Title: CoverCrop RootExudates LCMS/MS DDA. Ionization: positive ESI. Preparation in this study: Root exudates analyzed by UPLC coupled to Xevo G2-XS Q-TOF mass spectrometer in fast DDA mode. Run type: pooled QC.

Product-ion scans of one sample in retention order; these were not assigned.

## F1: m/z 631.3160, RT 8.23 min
170.1134: 26
257.1576: 11
337.1979: 10
387.1358: 7
387.1776: 7
419.2195: 6
431.2573: 7
477.7729: 10
479.4440: 7
496.2760: 6
497.1249: 5
512.7181: 8
537.5156: 10
551.3336: 8
589.3325: 9
600.3307: 10
603.1946: 6
609.3378: 6
613.3373: 5
613.4165: 6
626.6782: 9
631.3215: 100

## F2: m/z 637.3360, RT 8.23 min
153.0972: 10
218.1196: 9
233.0822: 10
266.0977: 8
269.1456: 9
328.2933: 6
354.1851: 9
359.1999: 7
369.0895: 9
373.1957: 6
393.1331: 7
431.1655: 14
437.7613: 14
496.2980: 10
502.7292: 7
551.2647: 8
553.0987: 7
556.9922: 6
596.2175: 8
605.2494: 9
607.3654: 8
637.3286: 100

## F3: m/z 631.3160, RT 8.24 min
199.1464: 54
267.1225: 46
268.1219: 59
287.1614: 50
315.2291: 71
333.1728: 84
380.1323: 91
385.1392: 50
409.1852: 52
424.1731: 93
429.2231: 52
429.2666: 54
438.2070: 100
481.2302: 46
488.7814: 61
489.1697: 46
527.3183: 70
527.3387: 52
568.8303: 54
585.2432: 61
590.0829: 87
614.3116: 57

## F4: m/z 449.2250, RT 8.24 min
153.1074: 55
158.1527: 37
183.1360: 33
210.0433: 45
211.1521: 58
219.1484: 34
221.1161: 41
226.1755: 31
239.0984: 89
255.0726: 51
274.7042: 100
275.1548: 31
359.1712: 50
361.2718: 35
362.8535: 51
377.2757: 45
389.2257: 62
391.2502: 40
403.2811: 41
406.3113: 32
409.2107: 37
435.3286: 80

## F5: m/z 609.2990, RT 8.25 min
133.0863: 83
234.1200: 67
249.1481: 62
249.1609: 90
257.1205: 63
279.1366: 100
291.1967: 77
349.2037: 75
363.1828: 71
387.1321: 71
445.2182: 69
463.8180: 58
474.7050: 79
481.2404: 75
516.8857: 87
536.2068: 87
569.1685: 67
574.3393: 58
580.2906: 90
581.1511: 73
588.8466: 87
600.7966: 58

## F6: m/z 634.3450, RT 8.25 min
175.1277: 28
187.1132: 29
227.1385: 28
243.0892: 27
283.0547: 26
295.1511: 27
328.2147: 30
344.2657: 41
346.1685: 38
387.0807: 38
427.1603: 50
429.2473: 30
446.5486: 30
469.9342: 27
470.2707: 46
532.0283: 27
549.3102: 50
589.1736: 36
591.4042: 31
601.3203: 36
612.8239: 55
634.3373: 100

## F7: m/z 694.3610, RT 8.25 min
141.0596: 9
222.1676: 11
261.1444: 8
293.0879: 9
312.1986: 8
339.1188: 9
355.0984: 8
359.1862: 9
394.1871: 7
395.2799: 10
415.2173: 9
427.2296: 7
430.0810: 9
481.2665: 8
515.9852: 9
522.2563: 11
589.2684: 9
652.8148: 9
677.4242: 8
680.0236: 10
687.8328: 10
694.3686: 100

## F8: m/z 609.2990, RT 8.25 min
194.1585: 16
197.1173: 14
200.8689: 14
207.1034: 19
277.1746: 22
326.1793: 16
327.1730: 11
339.1429: 13
350.2301: 18
351.2000: 22
355.0759: 11
409.1398: 11
421.2100: 25
481.2360: 19
483.2459: 11
489.2911: 16
522.9243: 18
549.3212: 17
565.3468: 13
591.1875: 17
591.3050: 13
609.2966: 100

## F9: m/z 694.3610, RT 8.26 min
247.1033: 37
290.1985: 27
293.0933: 27
294.2437: 27
369.1839: 34
375.2404: 55
395.8460: 100
421.2235: 37
423.1889: 54
481.1384: 55
489.2526: 28
491.1700: 44
496.2343: 29
500.2156: 38
526.2308: 46
531.7090: 32
558.1003: 34
565.2961: 30
633.3484: 35
636.3845: 29
655.0300: 32
677.3770: 37

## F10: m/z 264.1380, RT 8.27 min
81.0758: 20
83.0829: 20
107.0768: 20
108.0952: 30
115.0530: 29
119.0899: 45
134.1113: 37
140.0557: 37
145.1096: 33
151.0637: 20
163.0577: 31
165.0314: 23
171.0006: 42
182.1186: 20
204.0867: 35
207.0971: 23
222.1270: 33
229.0988: 20
235.1367: 100
235.1507: 57
249.1505: 71
250.1488: 21

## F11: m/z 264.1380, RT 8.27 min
69.0753: 17
119.0858: 36
123.0526: 26
132.0976: 19
135.0873: 24
137.0399: 15
145.0962: 25
149.0220: 18
151.0757: 16
156.0478: 15
162.1341: 14
163.1069: 18
163.1139: 20
163.1235: 18
179.1478: 17
189.1673: 19
195.0818: 36
235.1268: 47
235.1403: 100
249.1490: 23
249.1600: 61
250.0460: 16

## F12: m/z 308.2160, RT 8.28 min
69.0738: 17
84.0867: 19
93.0731: 34
95.0582: 32
96.0882: 19
97.1039: 37
102.0915: 19
123.0422: 22
129.0966: 24
134.0934: 21
139.0078: 27
173.1438: 19
179.1150: 25
180.1750: 100
180.1875: 34
188.1339: 24
209.1150: 17
234.1917: 32
249.2340: 20
265.1048: 47
290.1901: 27
291.2043: 19

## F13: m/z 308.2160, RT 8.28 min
83.0867: 27
95.0875: 37
96.0892: 17
100.1177: 36
105.0668: 21
109.1075: 30
113.0456: 16
123.0799: 14
125.1024: 15
159.0655: 37
163.1500: 15
165.0918: 16
166.1273: 19
171.0518: 16
171.1173: 19
180.1763: 100
191.8729: 23
227.8891: 29
236.1424: 28
239.2910: 24
258.2181: 19
290.2216: 15

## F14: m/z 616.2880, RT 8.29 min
109.1062: 93
175.0736: 54
181.0948: 56
185.1363: 84
248.0597: 52
251.1207: 74
261.1890: 51
296.0772: 51
365.1969: 57
381.1544: 61
393.2408: 64
440.2910: 62
484.2762: 49
544.2758: 72
552.2645: 79
569.3002: 52
576.2801: 100
581.3455: 74
581.3666: 93
588.2806: 48
597.4359: 67
599.2990: 64

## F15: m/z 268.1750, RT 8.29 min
57.0702: 12
97.0697: 26
105.0743: 15
109.0642: 25
109.0966: 21
111.1230: 17
117.0716: 18
145.0999: 14
158.0953: 18
160.1143: 14
163.1134: 29
165.0746: 17
171.0994: 20
184.0874: 28
186.0922: 15
198.1104: 31
198.1342: 41
210.1232: 40
213.1746: 22
225.1463: 14
239.1342: 14
268.1785: 100

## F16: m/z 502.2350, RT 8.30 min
136.0609: 52
217.1236: 39
260.1662: 34
287.0527: 41
316.1580: 46
321.1556: 48
325.0492: 50
341.0346: 39
347.1142: 37
377.1756: 63
379.0813: 33
380.0922: 47
380.1289: 41
391.1821: 49
415.2880: 38
423.3094: 39
456.2416: 100
456.2596: 55
462.2795: 46
470.3316: 46
471.7753: 68
489.2542: 36

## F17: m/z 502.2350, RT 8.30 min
73.0673: 53
83.0873: 57
158.0738: 43
194.0933: 65
200.1992: 50
207.0542: 56
220.1025: 72
229.0586: 44
321.1600: 64
325.1013: 51
333.1721: 49
352.0429: 54
356.1522: 61
357.2255: 74
379.1218: 60
403.2155: 53
434.2218: 83
443.2960: 100
461.2774: 50
474.3466: 44
485.0305: 50
494.2387: 54

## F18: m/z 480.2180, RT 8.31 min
105.0673: 46
121.0657: 38
133.0986: 47
135.0868: 42
136.0671: 96
158.0783: 47
194.1110: 48
207.0984: 54
223.1127: 45
229.1357: 65
252.1352: 47
253.1416: 46
264.2424: 38
293.1667: 41
308.1681: 53
330.2278: 43
339.1561: 56
417.2009: 38
425.2573: 100
439.2175: 85
462.3336: 40
480.2202: 86

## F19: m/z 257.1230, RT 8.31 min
69.0403: 8
79.0578: 8
97.1009: 5
105.0686: 5
140.0505: 5
146.0580: 5
159.1199: 10
171.1203: 6
175.0818: 6
183.0648: 6
209.1313: 5
211.0502: 12
214.1355: 7
215.0921: 6
215.1654: 5
227.1057: 100
227.1231: 13
228.1113: 12
242.1283: 31
242.1390: 10
243.1080: 6
243.1428: 7

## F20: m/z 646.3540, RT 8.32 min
109.0682: 45
112.1248: 41
217.1612: 42
224.1805: 100
260.1325: 41
265.1120: 96
288.0686: 74
333.1657: 38
415.2454: 41
418.1636: 42
431.2056: 38
465.1821: 38
468.1542: 44
486.7357: 40
565.4266: 64
569.2781: 81
614.3451: 85
628.2337: 54
628.4099: 55
629.3206: 47
629.7254: 45
637.7565: 78

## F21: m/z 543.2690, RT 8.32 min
95.0911: 50
131.0511: 32
219.1494: 56
227.0846: 33
236.0777: 32
236.1213: 49
243.1214: 34
255.1131: 34
264.1765: 51
267.1556: 37
273.1174: 32
441.2088: 32
470.2122: 63
474.2568: 100
503.2395: 32
503.2719: 39
514.7524: 41
525.2882: 57
525.3351: 37
525.3879: 44
526.2897: 35
527.2589: 32

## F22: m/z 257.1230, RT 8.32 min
91.0579: 18
95.0859: 11
100.9399: 15
117.0697: 11
126.0681: 9
131.0784: 9
171.1073: 9
171.1196: 21
172.1111: 12
174.0939: 18
175.0963: 10
176.0676: 9
183.0551: 11
186.1015: 12
201.1164: 9
211.0636: 14
214.1364: 24
226.0851: 10
227.1069: 100
242.1251: 17
242.1395: 15
243.0948: 13

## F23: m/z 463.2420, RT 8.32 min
123.0787: 30
137.1277: 27
172.1002: 42
201.1726: 36
248.1079: 27
253.1382: 27
254.1083: 42
341.1131: 24
344.1162: 25
352.0922: 28
373.1720: 37
375.2538: 32
379.2212: 29
403.2321: 32
403.2444: 38
403.3091: 67
406.2273: 28
409.2706: 25
423.2063: 100
436.1759: 39
445.2616: 25
445.3039: 32

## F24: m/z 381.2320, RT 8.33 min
109.1082: 7
123.0483: 5
137.0983: 4
171.0655: 100
172.0655: 4
173.0727: 10
173.0828: 18
192.1356: 8
193.1535: 6
210.1622: 4
223.1560: 5
230.0480: 5
251.1819: 4
254.8693: 4
271.1466: 4
353.2575: 6
363.2716: 6
364.1853: 4
364.1968: 4

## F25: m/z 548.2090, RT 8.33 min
281.0805: 16
375.1250: 10
391.1619: 5
419.1482: 100
420.1516: 30
513.1947: 7

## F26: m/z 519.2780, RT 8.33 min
105.0725: 10
121.1048: 10
180.0994: 11
194.0547: 11
229.1267: 13
235.1201: 9
260.1185: 9
268.1317: 12
275.1299: 9
279.1028: 13
305.1327: 10
314.0836: 10
397.1254: 13
397.2036: 10
438.1695: 9
461.1953: 17
461.2609: 17
463.3970: 20
501.2283: 10
501.2984: 18
511.2732: 22
519.2845: 100

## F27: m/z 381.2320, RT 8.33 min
95.0863: 6
123.0828: 8
171.0642: 100
172.0671: 12
173.0786: 5
183.1186: 5
192.1337: 6
192.1458: 6
198.1015: 7
235.1536: 5
258.1048: 5
262.1826: 5
277.1248: 6
300.2386: 11
319.2712: 10
323.1166: 6
329.2498: 6
334.2512: 9
346.2196: 5
364.1869: 6
364.2652: 7
364.3987: 8

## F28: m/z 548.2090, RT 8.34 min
135.0809: 12
281.0795: 15
281.0935: 5
375.1158: 4
375.1331: 6
419.1483: 100
420.1478: 19
420.1696: 7
513.1927: 5

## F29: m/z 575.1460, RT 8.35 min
137.0670: 12
163.0719: 14
193.1096: 15
204.1891: 14
214.0901: 21
277.1476: 16
288.0388: 17
321.1209: 14
323.1298: 12
326.3764: 14
384.2161: 19
390.1121: 16
407.2438: 15
494.0765: 17
521.1602: 16
522.1920: 12
531.1671: 18
531.1905: 12
532.2720: 11
539.1658: 20
566.8278: 17
575.1542: 100

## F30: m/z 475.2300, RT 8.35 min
140.0802: 17
172.1283: 21
235.1644: 18
259.1215: 16
259.1386: 18
263.1782: 24
287.1348: 33
291.1583: 100
291.1672: 38
295.2063: 16
317.1646: 20
319.1599: 68
327.2218: 20
333.1589: 17
333.1714: 26
362.2620: 21
376.2008: 18
393.1369: 17
394.1145: 28
415.2475: 27
418.2809: 27
475.2348: 73

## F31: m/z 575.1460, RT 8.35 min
86.0987: 42
100.1079: 27
133.1107: 36
135.0836: 66
145.1098: 34
213.0800: 27
220.1705: 39
255.1576: 30
309.1374: 48
347.1120: 28
356.7133: 36
403.2022: 35
509.2417: 43
521.1463: 35
531.1765: 100
535.2933: 28
535.3310: 31
545.3045: 32
546.7828: 26
552.7410: 40
557.3427: 38
558.3457: 50

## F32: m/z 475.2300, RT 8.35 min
111.0741: 21
139.0755: 17
164.0505: 20
235.1317: 21
259.1332: 42
263.1599: 20
265.1030: 20
275.1213: 17
277.1421: 40
282.1000: 20
291.1621: 93
306.1668: 26
319.1436: 21
319.1608: 100
319.1751: 26
320.1538: 29
323.1862: 58
351.1838: 28
386.3393: 20
387.2526: 30
394.1278: 30
475.2353: 63

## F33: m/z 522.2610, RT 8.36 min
123.0437: 16
207.1479: 16
217.1350: 15
225.1345: 13
237.1096: 13
264.1604: 11
268.1404: 16
303.1469: 12
306.0636: 12
309.1452: 17
323.2327: 12
335.1962: 14
391.2618: 20
393.2102: 13
400.1150: 10
448.1701: 13
449.3020: 13
453.7564: 19
463.2690: 17
479.1915: 15
512.7621: 11
522.2571: 100

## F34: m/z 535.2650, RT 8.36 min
58.0475: 27
136.0919: 34
145.1095: 25
147.1176: 30
164.1131: 21
177.0986: 21
187.1050: 64
208.0685: 23
266.1284: 32
302.1310: 42
320.9914: 23
356.1832: 31
395.1086: 23
395.1256: 54
420.9912: 31
447.3030: 24
451.0980: 34
455.2471: 22
495.3365: 31
517.3305: 22
517.4415: 27
535.2582: 100

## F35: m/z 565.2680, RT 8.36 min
109.0626: 14
115.0802: 13
156.9377: 11
184.0095: 14
207.0740: 14
224.1023: 16
225.1392: 14
239.1044: 22
255.0076: 12
266.0945: 12
297.1354: 17
299.1161: 20
359.1749: 12
361.2193: 12
424.7762: 28
477.2809: 13
495.7400: 13
525.2643: 16
531.2264: 17
536.2728: 20
556.2947: 19
565.2609: 100

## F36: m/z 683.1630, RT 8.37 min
123.0470: 81
125.1020: 58
183.0650: 49
227.2109: 48
265.1616: 46
316.1683: 66
321.2108: 42
357.2018: 49
358.1571: 46
362.1446: 61
410.1499: 100
413.2849: 67
423.1129: 43
526.2902: 49
537.7942: 45
543.2718: 49
545.1819: 42
589.3775: 55
596.4835: 52
623.2332: 78
630.3537: 43
637.3080: 49

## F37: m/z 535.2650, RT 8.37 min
83.0496: 52
110.0927: 56
166.1282: 75
183.0882: 64
193.0304: 50
209.0738: 61
209.0891: 100
235.1468: 53
270.0130: 55
295.1124: 89
335.2269: 77
349.2405: 92
351.2394: 81
379.2612: 50
394.1184: 67
412.2195: 72
431.2815: 67
455.2144: 50
475.3051: 98
490.3242: 67
491.2946: 47
517.3299: 47

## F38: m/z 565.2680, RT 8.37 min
87.0421: 42
127.0760: 49
235.1162: 56
237.1136: 41
241.1997: 48
257.1210: 82
291.1777: 41
349.2583: 40
354.1769: 43
385.1308: 37
403.2163: 34
436.2718: 49
442.7523: 39
462.0977: 35
469.2453: 36
497.2357: 56
519.2764: 100
536.2561: 48
536.2706: 67
547.3428: 35
556.2946: 86
558.2951: 44

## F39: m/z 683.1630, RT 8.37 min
89.0609: 45
135.0816: 47
149.1371: 55
215.1162: 55
257.1017: 60
265.1195: 53
294.1754: 73
353.1834: 44
400.2657: 68
425.2607: 51
508.0240: 44
511.2067: 44
547.2925: 44
577.1993: 40
607.2191: 47
628.3245: 89
633.8358: 43
637.0091: 48
647.3577: 52
665.7975: 49
669.3947: 44
678.7098: 100

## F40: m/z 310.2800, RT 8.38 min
81.0716: 9
83.0854: 5
95.0881: 10
109.1005: 9
228.2331: 100
229.2355: 18

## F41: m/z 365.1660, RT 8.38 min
81.0700: 33
83.0839: 38
95.0875: 74
98.9824: 39
125.0623: 57
137.0564: 33
139.0771: 35
145.0641: 51
193.0872: 49
195.1480: 38
202.0910: 50
205.1219: 43
213.1536: 100
217.1310: 71
256.0815: 60
274.1749: 52
278.2014: 77
290.2514: 39
301.1526: 48
302.2699: 35
307.1844: 98
325.2198: 44

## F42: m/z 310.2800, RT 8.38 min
81.0688: 4
95.0857: 10
210.2225: 6
228.2334: 100
229.2328: 7
229.2490: 5
269.1963: 4

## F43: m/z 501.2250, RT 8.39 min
155.1114: 27
255.1230: 33
257.1210: 41
273.1895: 30
326.2158: 27
337.1041: 30
337.1186: 52
347.1791: 55
361.1671: 100
365.2402: 28
372.2150: 27
378.1552: 66
379.1472: 56
381.1230: 29
399.2314: 31
402.2024: 46
420.1881: 32
427.2112: 62
427.2561: 31
460.2139: 28
461.2078: 34
484.2893: 39

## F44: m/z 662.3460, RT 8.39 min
207.0563: 26
207.0697: 24
215.0890: 27
215.1046: 14
216.1061: 15
265.1067: 100
265.1199: 38
279.0801: 17
303.1992: 13
330.0924: 13
383.4685: 15
413.1149: 17
413.1393: 22
471.1645: 21
472.1937: 15
577.7881: 16
607.3497: 14
621.3563: 17
627.2002: 17
628.2005: 26
628.2198: 55
645.3842: 15

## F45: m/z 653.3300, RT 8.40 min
105.0673: 5
194.0985: 6
207.0659: 100
265.1067: 73
281.1390: 5
333.0557: 16
355.0860: 15
389.2104: 5
413.1214: 60
439.3717: 10
471.1617: 28
511.7177: 7
521.2549: 7
561.1501: 10
562.1577: 11
580.3165: 8
607.1445: 6
615.2947: 5
619.1804: 50
619.2111: 11
645.7725: 7
653.3380: 64

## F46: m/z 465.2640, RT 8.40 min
112.1153: 32
133.0977: 33
135.0847: 30
191.1067: 28
196.1281: 40
208.1098: 25
216.9882: 25
220.1867: 25
245.1564: 33
265.1039: 48
271.1913: 25
300.7275: 60
348.2122: 37
351.1981: 31
363.1816: 57
385.2135: 28
388.2592: 26
405.2514: 28
416.2520: 34
420.2877: 34
425.2108: 40
447.2760: 100

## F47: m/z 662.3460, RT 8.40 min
115.0736: 25
195.1046: 29
265.1107: 34
265.1363: 93
279.1586: 29
298.0483: 27
349.1696: 33
363.1905: 30
413.1294: 55
471.1581: 100
472.9651: 43
485.7621: 41
502.7578: 28
504.2858: 27
535.3215: 39
588.8491: 27
603.3079: 43
627.2037: 30
627.2308: 29
643.0040: 28
643.3488: 38
652.8778: 47

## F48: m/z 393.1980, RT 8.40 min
111.0393: 41
131.0278: 43
139.0707: 41
142.0911: 90
146.1077: 70
217.0758: 49
221.1157: 96
221.1304: 43
226.1782: 43
235.1298: 43
273.1920: 46
278.1708: 43
280.1572: 56
280.1790: 69
307.1550: 54
310.8790: 49
331.2691: 64
336.2185: 49
347.2295: 71
348.2014: 66
349.0674: 69
375.7801: 100

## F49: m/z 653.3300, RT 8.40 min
149.0228: 17
207.0665: 100
265.1076: 74
266.1115: 5
355.0854: 22
395.1185: 7
395.7238: 6
413.1121: 16
413.1286: 39
423.2648: 5
471.1586: 14
471.1792: 6
561.1292: 10
569.2168: 4
573.2310: 5
610.3101: 4
613.2126: 5
619.1810: 48
636.3171: 8
645.3903: 4
645.5759: 10
653.3203: 30

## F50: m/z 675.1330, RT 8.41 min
207.0668: 44
226.1500: 71
245.0313: 94
247.1019: 61
279.1502: 50
305.1021: 68
305.1293: 53
362.7046: 48
378.1846: 47
414.1458: 94
420.2496: 82
425.2103: 48
457.2498: 79
545.2729: 53
550.2817: 53
557.2840: 48
613.3392: 58
615.4698: 98
619.9666: 73
629.4269: 100
634.0775: 47
646.3459: 98

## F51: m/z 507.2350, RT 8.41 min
87.0425: 47
155.1113: 48
207.1380: 50
277.2158: 59
301.2163: 48
333.1714: 44
337.1180: 100
378.2083: 69
391.1908: 52
414.2007: 52
415.1410: 56
422.2302: 75
427.2077: 47
433.1441: 48
435.6923: 61
447.4948: 73
461.2038: 48
467.2141: 53
489.1885: 72
489.3314: 52
490.2971: 98
496.1583: 52

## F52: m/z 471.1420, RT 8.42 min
109.0372: 10
147.1208: 11
149.0236: 71
189.0580: 100
207.0570: 36
207.0686: 42
247.1318: 13
281.0598: 14
297.0374: 89
305.0099: 11
306.7399: 14
337.0769: 13
339.0886: 12
349.1241: 15
355.0716: 28
355.0850: 22
413.1212: 11
429.2114: 12
430.1914: 65
430.2109: 15
437.2362: 10
463.4094: 10

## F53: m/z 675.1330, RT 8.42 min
121.0358: 32
135.0858: 43
155.0695: 33
245.0363: 56
246.1431: 39
265.1188: 36
393.0004: 48
425.2697: 32
477.3511: 29
488.7100: 37
501.2666: 33
519.3099: 30
534.2399: 31
602.3682: 31
610.3479: 100
622.1459: 33
635.3289: 34
635.3746: 31
657.1564: 31
657.3759: 31
657.4269: 34
658.4855: 45

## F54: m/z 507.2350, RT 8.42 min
133.0876: 74
135.0836: 30
149.1030: 31
179.0673: 29
237.1007: 35
248.1106: 47
274.2198: 31
289.1124: 41
297.1009: 32
316.1496: 32
319.1735: 43
319.2016: 30
349.2322: 39
385.1040: 31
388.2837: 43
396.7331: 100
401.2927: 57
405.2214: 59
417.2649: 29
447.3120: 48
489.2029: 39
490.2531: 35

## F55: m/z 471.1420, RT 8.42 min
121.0395: 10
123.0832: 11
149.0258: 76
189.0542: 63
190.0626: 13
207.0650: 18
247.0953: 10
253.7143: 12
265.1117: 16
297.0355: 43
297.0509: 13
298.0423: 16
339.0887: 11
349.1175: 20
355.0845: 100
367.1273: 10
425.2740: 15
430.2009: 48
431.1873: 17
431.2006: 13
453.2038: 13
471.1351: 11

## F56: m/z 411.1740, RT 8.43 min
69.0647: 99
72.0841: 28
136.0892: 38
143.0909: 23
148.0546: 100
149.0237: 30
150.0994: 29
207.0667: 34
227.1038: 24
235.1189: 32
237.1493: 51
240.1070: 22
251.1265: 31
261.0649: 55
276.1055: 22
282.2064: 32
297.0364: 30
320.2570: 64
320.2702: 69
320.2803: 40
393.2061: 26
394.2427: 45

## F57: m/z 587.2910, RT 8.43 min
133.0805: 51
207.1503: 63
219.0087: 46
227.0971: 47
271.1399: 90
309.2586: 52
336.1486: 43
343.1299: 63
354.1701: 52
362.1816: 53
413.1923: 42
425.2201: 47
472.2366: 45
495.6901: 46
504.1975: 46
507.2728: 47
511.2935: 100
532.2419: 51
541.2734: 61
558.3129: 72
569.2656: 60
578.7952: 51

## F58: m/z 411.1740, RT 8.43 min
91.0529: 30
113.0573: 26
115.9608: 23
137.1422: 52
149.1366: 27
161.1085: 28
173.1428: 25
186.1431: 24
189.1633: 27
235.1372: 37
256.2078: 29
270.1621: 32
279.1753: 33
284.1125: 34
293.1632: 24
297.0385: 100
300.2022: 24
320.2639: 41
355.0792: 35
371.2332: 23
393.3004: 23
394.2188: 27

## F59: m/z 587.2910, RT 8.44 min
89.0575: 5
194.0600: 6
211.1573: 2
227.0927: 5
290.1346: 2
322.1882: 3
338.1699: 4
366.6754: 3
379.1391: 5
413.1880: 3
419.9602: 3
441.7666: 3
451.4522: 3
481.2382: 5
507.2837: 3
518.2845: 3
530.3068: 3
547.1581: 3
570.3488: 4
576.3030: 5
578.2922: 2
587.2982: 100

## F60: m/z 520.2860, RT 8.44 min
95.0847: 64
98.0692: 86
123.0840: 64
125.0995: 48
137.1003: 93
149.0217: 52
189.1287: 53
221.0885: 99
293.1326: 75
320.1646: 100
320.1931: 44
338.3082: 92
343.2091: 83
351.1807: 74
357.1648: 48
359.1350: 43
399.2482: 61
429.2221: 47
450.2213: 58
475.2401: 47
479.1413: 71
507.7327: 52
